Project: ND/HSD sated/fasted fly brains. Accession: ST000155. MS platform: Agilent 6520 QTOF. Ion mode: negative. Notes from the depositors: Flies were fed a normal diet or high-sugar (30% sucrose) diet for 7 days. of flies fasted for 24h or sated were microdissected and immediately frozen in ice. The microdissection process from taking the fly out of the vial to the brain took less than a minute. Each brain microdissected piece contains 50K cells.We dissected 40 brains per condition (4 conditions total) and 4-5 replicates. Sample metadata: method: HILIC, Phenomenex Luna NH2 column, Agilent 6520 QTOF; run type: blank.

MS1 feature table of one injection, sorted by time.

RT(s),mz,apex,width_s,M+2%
1997,260.919,7.6e2,17,-
1997,212.915,6.2e2,6,-
1997,114.926,6.2e2,18,-
1998,234.921,1.2e3,13,-
1998,330.917,7.6e2,14,-
1998,121.030,7.2e2,47,-
1998,150.939,6.3e2,9,-
1998,442.867,5.3e2,7,-
1999,415.871,8.0e2,21,-
1999,430.834,6.7e2,11,-
2000,257.925,1.2e3,26,-
2000,193.054,1.1e3,49,-
2000,120.038,8.4e2,28,-
2000,605.995,6.0e2,40,-
2000,196.905,5.9e2,24,-
2001,374.852,5.3e2,38,-
2002,458.830,9.3e2,81,-
2002,294.889,8.2e2,86,-
2002,271.085,5.2e2,26,-
2003,214.913,1.0e3,28,-
2003,152.932,5.8e2,7,-
2003,594.780,5.6e2,21,-
2003,379.910,5.1e2,36,-
2004,274.882,1.0e3,42,-
2004,656.793,7.6e2,71,-
2004,706.992,6.7e2,38,-
2004,1010.025,6.2e2,39,-
2004,1036.050,5.9e2,12,-
2004,580.816,5.8e2,32,-
2004,134.973,5.6e2,29,-
2004,780.030,5.1e2,13,-
2005,370.867,1.2e3,24,-
2005,257.923,1.1e3,8,-
2005,150.934,1.1e3,13,-
2005,115.076,1.0e3,31,-
2005,380.906,9.5e2,85,-
2005,212.917,7.1e2,24,-
2005,173.077,6.3e2,43,-
2006,233.044,9.6e2,34,-
2006,358.879,8.2e2,67,-
